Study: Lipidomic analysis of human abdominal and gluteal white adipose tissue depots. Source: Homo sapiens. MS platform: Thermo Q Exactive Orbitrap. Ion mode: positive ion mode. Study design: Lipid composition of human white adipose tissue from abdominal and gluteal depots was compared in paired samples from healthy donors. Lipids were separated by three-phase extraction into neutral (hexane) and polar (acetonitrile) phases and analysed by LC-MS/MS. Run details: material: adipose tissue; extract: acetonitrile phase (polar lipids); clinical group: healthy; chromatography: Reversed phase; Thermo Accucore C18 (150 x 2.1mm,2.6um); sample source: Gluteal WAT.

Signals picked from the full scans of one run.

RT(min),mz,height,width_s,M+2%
16.21,314.2778,6.1e4,209,-
16.21,745.5952,5.3e4,27,-
16.21,328.2570,5.2e4,49,-
16.26,343.1322,2.0e5,901,-
16.26,980.1956,1.9e5,11,-
16.26,272.9451,1.3e5,485,-
16.26,995.2941,1.2e5,11,-
16.26,355.0703,9.2e4,11,-
16.26,623.3054,7.3e4,200,-
16.26,415.1063,5.5e4,22,-
16.26,307.1907,5.5e4,46,-
16.26,365.2783,5.4e4,41,-
16.26,341.2693,5.4e4,43,-
16.26,295.2125,5.3e4,65,-
16.26,593.9453,5.1e4,40,-
16.30,862.7522,8.0e4,98,-
16.30,670.5632,7.4e4,32,-
16.30,306.2433,6.6e4,224,-
16.30,445.6373,6.1e4,22,-
16.30,372.1670,5.9e4,135,-
16.30,294.2411,5.0e4,43,-
16.35,411.1199,7.9e4,721,-
16.35,270.3162,5.5e4,65,-
16.44,363.2532,6.1e4,73,-
16.44,460.9257,4.9e4,27,-
16.48,432.3331,6.9e4,138,-
16.53,684.6149,1.4e5,62,-
16.53,736.6467,1.3e5,24,-
16.53,689.5707,1.1e5,38,-
16.53,484.3170,5.7e4,19,-
16.57,741.6028,1.1e5,27,-
16.57,522.3859,5.5e4,46,-
16.57,286.9589,4.9e4,16,-
16.57,701.4112,4.9e4,19,-
16.62,710.6309,1.8e5,27,-
16.62,715.5868,1.2e5,27,-
16.62,478.1796,4.9e4,35,-
16.66,647.5603,1.6e5,13,-
16.66,642.6050,5.7e4,11,-
16.66,891.7866,5.2e4,27,-
16.66,470.3339,4.6e4,33,-
16.75,762.6624,6.3e4,24,-
16.75,906.7768,4.9e4,33,-
16.80,839.7539,4.7e4,19,-
16.84,527.4053,6.3e4,57,-
16.93,565.6040,2.2e5,16,-
16.93,578.3751,9.8e4,211,-
16.93,284.9620,5.7e4,38,-
16.93,356.3896,4.7e4,35,-
17.03,299.2223,6.6e4,84,-
17.03,670.5636,6.1e4,51,-
17.03,300.2175,6.1e4,52,-
17.07,1056.3912,2.9e5,11,-
17.07,1056.1796,2.9e5,11,-
17.07,737.5745,2.1e5,11,-
17.07,1068.3127,1.8e5,11,-
17.07,1040.2739,1.6e5,11,-
17.07,355.0703,1.5e5,11,-
17.07,732.6172,1.5e5,14,-
17.07,1039.2717,1.4e5,11,-
17.07,385.1791,1.3e5,946,-
17.07,378.9013,1.0e5,850,-
17.07,330.2645,7.8e4,254,-
17.07,578.0411,7.5e4,173,-
17.07,724.6462,7.5e4,35,-
17.07,445.6372,6.9e4,49,-
17.07,532.8830,6.7e4,46,-
17.07,427.2462,6.4e4,65,-
17.07,340.3943,5.5e4,35,-
17.07,852.7994,5.5e4,84,-
17.07,325.2009,5.1e4,22,-
17.12,698.6285,6.6e4,16,-
17.12,267.1586,5.6e4,60,-
17.12,575.1265,5.0e4,54,-
17.16,582.8637,6.5e4,46,-
17.16,684.8047,6.0e4,86,-
17.16,255.9785,5.8e4,43,-
17.16,476.9068,5.1e4,38,-
17.21,862.7519,6.5e4,40,-
17.21,415.1066,6.0e4,49,-
17.21,356.3893,5.2e4,30,-
17.25,537.5368,3.5e5,19,-
17.30,475.3108,6.5e4,73,-
17.30,295.2125,5.4e4,19,-
17.34,372.0669,5.5e4,35,-
17.39,538.3993,5.2e4,35,-
17.39,374.0638,4.6e4,29,-
17.43,616.3863,7.6e4,32,-
17.43,601.5242,6.0e4,27,-
17.43,307.1907,4.8e4,11,-
17.48,895.7409,6.0e4,24,-
17.52,790.6937,1.9e5,35,-
17.52,795.6493,1.8e5,35,-
17.52,464.8956,9.6e4,837,-
17.56,738.6623,1.8e5,32,-
17.56,478.1795,4.8e4,21,-
17.56,333.3353,4.7e4,21,-
17.56,300.2176,4.7e4,16,-
17.61,764.6779,2.3e5,32,-
17.61,712.6462,1.8e5,29,-
